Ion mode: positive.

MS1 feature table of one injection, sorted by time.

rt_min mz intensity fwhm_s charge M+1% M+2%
17.17 496.476 5.3e1 8 - - -
17.17 484.484 4.3e1 6 - - -
17.17 802.789 3.2e1 4 - - -
17.17 1074.756 1.5e1 5 - - -
17.17 692.713 4.5e1 6 - - -
17.17 700.663 4.3e1 7 - - -
17.17 734.785 3.7e1 4 - - -
17.17 544.474 3.3e1 10 - - -
17.17 732.756 2.5e1 6 - - -
17.17 740.688 2.3e1 8 - - -
17.18 546.495 5.9e1 9 1 54 -
17.18 686.662 5.4e1 16 - - -
17.18 575.409 3.8e1 13 - - -
17.18 570.597 3.6e1 6 - - -
17.18 679.692 3.3e1 3 - - -
17.18 530.838 3.0e1 6 - - -
17.18 502.429 2.4e1 3 - - -
17.18 326.871 2.4e1 6 - - -
17.18 902.722 1.3e1 6 - - -
17.19 1347.881 5.5e1 4 1 104 -
17.19 777.530 5.2e1 4 - - -
17.19 634.872 5.1e1 12 - - -
17.19 651.663 4.2e1 7 - - -
17.19 558.495 4.1e1 7 - - -
17.19 129.988 4.0e1 44 - - -
17.19 706.715 3.2e1 6 - - -
17.19 504.452 2.6e1 2 - - -
17.19 1349.861 2.2e1 5 - - -
17.20 680.478 6.9e1 6 1 51 -
17.20 753.428 5.8e1 4 - - -
17.20 546.506 5.8e1 5 - - -
17.20 611.627 4.9e1 5 - - -
17.20 441.300 3.9e1 5 - - -
17.20 661.650 3.5e1 3 - - -
17.20 747.522 3.2e1 8 1 59 -
17.20 906.831 3.1e1 7 - - -
17.20 500.524 2.3e1 7 - - -
17.20 773.816 2.1e1 7 - - -
17.20 1085.764 1.4e1 3 - - -
17.21 525.520 4.6e1 15 - - -
17.21 603.572 4.1e1 7 - - -
17.21 666.821 2.9e1 4 - - -
17.21 778.543 1.9e1 6 - - -
17.21 722.510 1.8e1 6 - - -
17.21 242.923 1.3e1 6 - - -
17.22 658.626 6.9e1 26 - - -
17.22 492.456 4.1e1 6 - - -
17.22 488.377 3.1e1 6 - - -
17.22 559.493 2.7e1 10 - - -
17.22 669.624 1.8e1 8 - - -
17.22 699.631 1.8e1 4 - - -
17.23 566.884 6.6e1 4 - - -
17.23 510.494 5.9e1 4 - - -
17.23 579.558 5.8e1 6 - - -
17.23 547.503 3.2e1 3 - - -
17.23 533.476 3.1e1 9 - - -
17.23 452.401 3.0e1 7 - - -
17.23 581.583 5.7e1 4 - - -
17.23 586.524 4.7e1 4 - - -
17.23 710.653 2.7e1 14 - - -
17.23 507.468 2.6e1 10 - - -
17.23 974.809 2.6e1 5 - - -
17.23 326.877 2.6e1 8 - - -
17.23 571.599 2.0e1 4 - - -
17.23 462.397 1.7e1 5 - - -
17.24 566.896 6.8e1 5 - - -
17.24 678.689 5.9e1 2 - - -
17.24 525.513 3.8e1 3 - - -
17.24 492.448 3.7e1 11 - - -
17.24 513.417 2.1e1 4 - - -
17.24 773.792 1.8e1 4 - - -
17.24 839.829 1.6e1 4 - - -
17.24 469.463 1.4e1 5 - - -
17.25 690.679 5.1e1 9 - - -
17.25 589.555 4.3e1 4 - - -
17.25 612.643 3.5e1 6 - - -
17.25 504.436 3.2e1 5 - - -
17.25 657.613 3.0e1 5 - - -
17.25 503.436 2.3e1 6 - - -
17.26 496.489 6.1e1 10 - - -
17.26 652.670 5.3e1 8 - - -
17.26 197.972 1.6e1 4 - - -
17.27 531.389 7.1e1 15 - - -
17.27 658.615 6.8e1 6 - - -
17.27 647.627 6.1e1 13 - - -
17.27 498.495 4.4e1 7 - - -
17.27 527.532 3.8e1 7 - - -
17.27 103.957 3.7e1 19 - - -
17.27 601.549 3.6e1 5 - - -
17.27 452.409 2.6e1 7 - - -
17.27 809.856 2.6e1 5 - - -
17.27 357.255 2.0e1 3 - - -
17.27 408.359 1.8e1 4 - - -
17.27 304.969 1.6e1 5 - - -
17.28 583.602 5.3e1 8 - - -
17.28 577.546 5.1e1 11 - - -
17.28 651.651 4.5e1 10 - - -
17.28 643.595 3.7e1 7 - - -
17.28 587.534 2.6e1 6 - - -
17.28 744.741 2.6e1 5 - - -
17.28 407.326 1.8e1 4 - - -
17.28 581.580 6.7e1 15 - - -
17.28 649.642 5.9e1 7 - - -
17.28 537.517 5.1e1 10 - - -
17.28 700.203 1.8e1 5 - - -
17.28 707.486 1.7e1 5 - - -
17.29 482.449 6.2e1 10 - - -
17.29 670.631 5.3e1 11 - - -
17.29 661.646 4.5e1 6 - - -
17.29 656.612 4.5e1 5 - - -
17.29 355.283 4.1e1 4 - - -
17.29 406.326 3.8e1 3 - - -
17.29 559.507 2.7e1 3 - - -
17.29 385.293 2.5e1 13 - - -
17.29 686.207 2.1e1 6 - - -
17.30 494.471 4.5e1 9 - - -
17.30 668.624 4.2e1 2 - - -
17.30 570.599 3.9e1 4 - - -
17.30 684.201 3.7e1 7 - - -
17.30 640.582 3.6e1 4 - - -
17.30 698.651 2.9e1 4 - - -
17.30 557.493 2.8e1 5 - - -
17.30 147.934 2.4e1 12 - - -
17.30 472.483 2.3e1 6 - - -
17.30 686.191 1.8e1 4 - - -
17.30 102.128 1.4e1 9 - - -
17.31 567.566 6.4e1 18 - - -
17.31 508.492 5.8e1 8 - - -
17.31 469.928 5.2e1 16 - - -
17.31 551.536 5.0e1 7 - - -
17.31 693.709 2.7e1 6 - - -
17.31 627.566 2.6e1 6 - - -
17.31 547.504 2.5e1 6 - - -
17.31 490.438 2.2e1 9 - - -
17.31 423.328 1.7e1 4 - - -
17.31 479.432 1.3e1 6 - - -
17.32 565.547 5.9e1 6 - - -
17.32 600.536 5.6e1 5 - - -
17.32 611.621 5.2e1 7 - - -
17.32 480.456 3.1e1 4 - - -
17.32 687.430 2.2e1 4 - - -
17.33 609.605 6.6e1 10 - - -
17.33 593.582 6.5e1 23 - - -
17.33 642.590 6.2e1 13 - - -
17.33 684.633 5.1e1 9 - - -
17.33 525.518 4.7e1 5 - - -
17.33 584.599 4.7e1 8 - - -
17.33 541.550 4.5e1 21 - - -
17.33 492.455 2.9e1 3 - - -
17.33 601.529 2.8e1 6 - - -
17.33 716.698 2.8e1 3 - - -
17.33 393.297 2.3e1 3 - - -
17.33 685.663 2.2e1 5 - - -
17.34 674.663 6.7e1 7 - - -
17.34 621.606 6.5e1 7 - - -
17.34 635.631 6.4e1 22 - - -
17.34 628.576 5.6e1 14 - - -
17.34 338.339 5.2e1 13 - - -
17.34 549.515 4.1e1 8 - - -
17.34 680.700 3.8e1 8 - - -
17.34 561.522 3.8e1 18 - - -
17.34 555.562 3.6e1 3 - - -
17.34 575.541 3.4e1 6 - - -
17.34 689.666 2.4e1 3 - - -
17.34 313.236 2.1e1 2 - - -
17.34 431.913 1.6e1 8 - - -
17.34 413.270 6.1e1 5 1 35 -
17.34 611.633 5.4e1 9 - - -
17.34 591.557 5.0e1 6 - - -
17.34 468.455 3.6e1 9 - - -
17.34 401.939 3.6e1 12 - - -
17.34 504.459 2.5e1 3 - - -
17.35 551.531 5.2e1 22 - - -
17.35 653.681 2.8e1 5 - - -
17.35 470.463 2.3e1 4 - - -
17.36 666.670 5.5e1 10 - - -
17.36 539.536 4.6e1 11 - - -
17.36 535.510 3.8e1 5 - - -
17.36 102.089 2.2e1 5 - - -
17.37 676.670 6.4e1 14 - - -
17.37 586.528 5.0e1 6 - - -
17.37 556.569 4.3e1 4 - - -
17.37 498.501 4.1e1 7 - - -
17.37 511.502 3.8e1 8 - - -
17.37 712.668 3.1e1 6 - - -
17.37 545.492 2.5e1 7 - - -
17.38 614.564 5.6e1 4 - - -
17.38 600.549 5.3e1 7 - - -
17.38 129.987 4.3e1 4 - - -
17.38 509.489 2.9e1 8 - - -
17.38 486.498 2.4e1 6 - - -
17.38 505.445 2.4e1 8 - - -
17.38 503.430 2.3e1 7 - - -
17.38 909.790 2.1e1 5 - - -
17.38 756.731 1.4e1 3 - - -
17.39 588.544 6.6e1 6 - - -
17.39 413.275 4.7e1 9 - - -
17.39 537.902 3.9e1 5 - - -
17.39 492.442 3.3e1 7 - - -
17.39 726.677 2.1e1 3 - - -
17.39 481.461 2.1e1 4 - - -
17.39 722.769 1.5e1 4 - - -
17.39 634.872 6.8e1 12 - - -
17.39 577.554 5.9e1 7 - - -
17.39 661.639 4.5e1 5 - - -
17.39 605.895 4.0e1 5 - - -
17.39 673.892 3.8e1 12 - - -
17.39 514.535 3.5e1 6 - - -
17.39 657.606 2.9e1 8 - - -
17.39 730.699 2.8e1 4 - - -
17.39 1246.760 1.4e1 6 - - -
17.40 595.598 6.4e1 11 - - -
17.40 686.660 5.7e1 15 - - -
17.40 625.638 4.3e1 3 - - -
17.40 665.673 3.9e1 5 - - -
17.40 673.641 3.2e1 4 - - -
17.40 575.402 2.8e1 6 - - -
17.40 149.929 2.1e1 7 - - -
17.40 665.515 1.3e1 3 - - -
17.41 658.629 5.5e1 2 1 68 -
17.41 496.481 5.0e1 9 - - -
17.41 612.539 3.3e1 4 - - -
17.41 170.094 1.8e1 7 - - -
17.42 565.553 6.1e1 12 - - -
17.42 597.609 5.3e1 7 - - -
17.42 558.501 4.0e1 6 - - -
17.42 484.481 3.7e1 21 1 31 -
17.42 639.657 3.5e1 4 - - -
17.42 708.494 2.4e1 3 - - -
17.42 147.933 2.1e1 5 - - -
17.42 477.415 1.8e1 7 - - -
17.42 456.456 1.7e1 5 - - -
17.42 447.894 1.3e1 4 - - -
17.43 607.597 6.7e1 7 - - -
17.43 631.586 5.1e1 3 - - -
17.43 537.909 4.4e1 7 - - -
17.43 584.609 4.0e1 6 - - -
17.43 974.812 3.0e1 9 - - -
17.43 906.829 2.5e1 5 - - -
17.43 751.520 1.6e1 6 - - -
17.43 555.448 1.5e1 6 - - -
17.44 605.584 7.0e1 10 - - -
17.44 637.637 5.9e1 6 - - -
17.44 642.604 5.4e1 4 - - -
17.44 678.672 5.2e1 3 - - -
17.44 480.444 3.5e1 8 - - -
17.44 478.436 2.8e1 3 - - -
17.44 542.443 1.9e1 5 - - -
17.44 197.974 1.8e1 6 - - -
17.44 407.342 1.3e1 4 - - -
17.45 656.602 5.5e1 12 - - -
17.45 647.636 4.9e1 4 - - -
17.45 570.582 4.4e1 6 - - -
17.45 572.517 4.4e1 7 - - -
17.45 549.519 4.1e1 7 - - -
17.45 663.665 3.7e1 4 - - -
17.45 677.676 3.5e1 8 - - -
17.45 714.679 3.3e1 7 - - -
17.45 731.434 1.9e1 3 - - -
17.45 112.109 1.2e1 5 - - -
17.45 674.656 6.7e1 6 1 47 -
17.45 534.497 6.6e1 20 - - -
17.45 690.687 5.8e1 23 - - -
17.45 575.531 5.3e1 11 - - -
17.45 838.830 4.7e1 21 - - -
17.45 514.528 3.6e1 5 - - -
17.45 724.681 2.1e1 5 - - -
17.46 609.612 7.0e1 17 - - -
17.46 560.515 6.2e1 28 - - -
17.46 692.697 5.5e1 11 - - -
17.46 506.469 5.2e1 10 - - -
17.46 530.838 2.4e1 6 - - -
17.46 707.700 2.3e1 4 - - -
17.46 719.723 1.8e1 3 - - -
17.46 170.099 1.3e1 4 - - -
17.47 623.629 6.9e1 15 - - -
17.47 520.483 6.3e1 34 - - -
17.47 672.640 6.1e1 18 - - -
17.47 692.683 5.8e1 6 - - -
17.47 406.334 4.9e1 18 - - -
17.47 498.503 3.8e1 3 1 53 -
17.47 513.520 1.9e1 4 - - -
17.48 525.517 4.7e1 5 - - -
17.48 589.552 3.8e1 9 - - -
17.48 938.767 2.3e1 4 - - -
17.48 136.021 1.7e1 7 - - -
17.48 754.715 1.6e1 6 - - -
17.49 588.539 6.6e1 7 - - -
17.49 498.495 5.3e1 7 - - -
17.49 584.600 4.6e1 3 - - -
17.49 469.928 4.6e1 3 - - -
17.49 561.514 3.7e1 13 - - -
17.49 945.823 2.4e1 10 - - -
17.49 304.969 1.6e1 4 - - -
17.50 579.563 7.0e1 17 - - -
17.50 614.563 5.6e1 6 1 64 -
17.50 637.646 5.5e1 12 - - -
17.50 539.527 4.4e1 9 - - -
17.50 598.623 3.8e1 5 - - -
17.50 504.455 3.4e1 7 - - -
17.50 653.667 3.0e1 7 - - -
17.50 680.705 2.8e1 3 - - -
17.50 689.681 2.7e1 4 - - -
17.50 505.451 2.4e1 10 - - -
17.50 703.687 2.3e1 5 - - -
17.50 560.511 6.2e1 7 - - -
17.50 685.438 5.7e1 3 - - -
17.50 649.649 5.7e1 5 - - -
17.50 555.563 4.3e1 8 - - -
17.50 605.898 3.8e1 3 - - -
17.50 326.874 2.2e1 6 - - -
17.50 529.446 2.0e1 4 - - -
17.51 631.597 4.5e1 4 - - -
17.51 559.498 2.8e1 6 - - -
17.51 573.508 2.8e1 3 - - -
17.51 717.697 2.1e1 7 - - -
17.51 438.409 1.5e1 5 - - -
17.52 546.496 5.5e1 19 - - -
17.52 601.527 3.9e1 4 - - -
17.52 482.462 3.7e1 7 - - -
17.52 497.481 1.9e1 4 - - -
17.52 528.436 1.5e1 6 - - -
17.53 670.620 5.2e1 11 - - -
17.53 642.597 4.5e1 4 - - -
17.53 706.721 4.2e1 5 - - -
17.53 716.703 3.9e1 7 - - -
17.53 702.675 3.8e1 4 - - -
17.53 521.479 3.3e1 8 - - -
17.53 492.459 3.0e1 6 - - -
17.53 507.461 2.7e1 5 - - -
17.53 103.958 2.5e1 5 - - -
17.53 515.412 2.3e1 4 - - -
17.54 508.479 6.3e1 3 - - -
17.54 581.573 6.0e1 5 - - -
17.54 688.663 5.8e1 8 - - -
17.54 633.610 5.5e1 8 - - -
17.54 698.655 3.9e1 16 - - -
17.54 677.652 3.6e1 8 - - -
17.54 533.471 3.4e1 6 - - -
17.54 693.711 2.8e1 10 - - -
17.54 730.724 2.6e1 5 - - -
17.54 841.773 1.7e1 5 - - -
17.55 672.648 5.4e1 5 - - -
17.55 542.572 2.8e1 3 - - -
17.55 464.416 2.3e1 5 - - -
17.55 357.266 1.5e1 3 - - -
17.55 429.314 1.4e1 5 - - -
17.56 607.588 6.6e1 10 - - -
17.56 619.594 6.0e1 16 - - -
17.56 666.676 5.3e1 10 - - -
17.56 586.533 5.0e1 7 - - -
17.56 631.592 4.6e1 6 - - -
17.56 651.660 3.9e1 8 - - -
17.56 528.545 3.5e1 14 - - -
17.56 480.451 3.4e1 13 - - -
17.56 732.722 3.1e1 12 - - -
17.56 513.416 2.8e1 4 - - -
17.56 519.455 2.5e1 3 - - -
17.56 663.441 2.3e1 4 - - -
17.56 470.469 1.9e1 4 - - -
17.56 454.438 1.6e1 5 - - -
17.56 676.664 6.5e1 7 1 55 -
17.56 512.514 6.3e1 28 - - -
17.56 577.543 5.7e1 13 - - -
17.56 600.541 5.3e1 8 - - -
17.56 558.494 4.3e1 27 - - -
17.56 700.678 4.1e1 6 - - -
17.56 468.444 2.5e1 8 - - -
17.56 500.525 2.3e1 3 - - -
17.56 149.934 2.1e1 2 - - -
17.56 170.097 1.4e1 3 - - -
17.56 485.371 1.3e1 4 - - -
17.57 662.660 7.0e1 3 - - -
17.57 539.533 4.1e1 3 - - -
17.57 494.469 4.1e1 4 - - -
17.57 186.146 2.9e1 4 - - -
17.57 712.657 2.8e1 5 - - -
17.57 493.450 1.8e1 7 - - -
17.57 243.946 1.3e1 5 - - -
17.58 692.704 3.9e1 3 - - -
17.59 549.505 4.4e1 4 - - -
17.59 129.987 3.7e1 17 - - -
17.59 556.580 3.5e1 3 - - -
17.59 718.724 3.3e1 4 - - -
17.59 612.554 3.0e1 7 - - -
17.60 413.271 4.8e1 7 - - -
17.60 583.590 4.1e1 8 - - -
17.60 572.509 3.9e1 4 - - -
17.60 487.366 3.3e1 4 - - -
17.60 738.701 1.5e1 3 - - -
17.61 393.300 2.0e1 8 - - -
17.61 217.102 1.6e1 9 - - -
17.61 1045.785 1.3e1 3 - - -
17.61 802.779 5.2e1 11 - - -
17.61 685.433 4.6e1 5 - - -
17.61 601.539 3.5e1 3 - - -
17.61 105.954 2.8e1 11 - - -
17.61 478.432 2.4e1 7 - - -
17.61 719.851 2.0e1 5 - - -
17.61 429.306 1.8e1 4 - - -
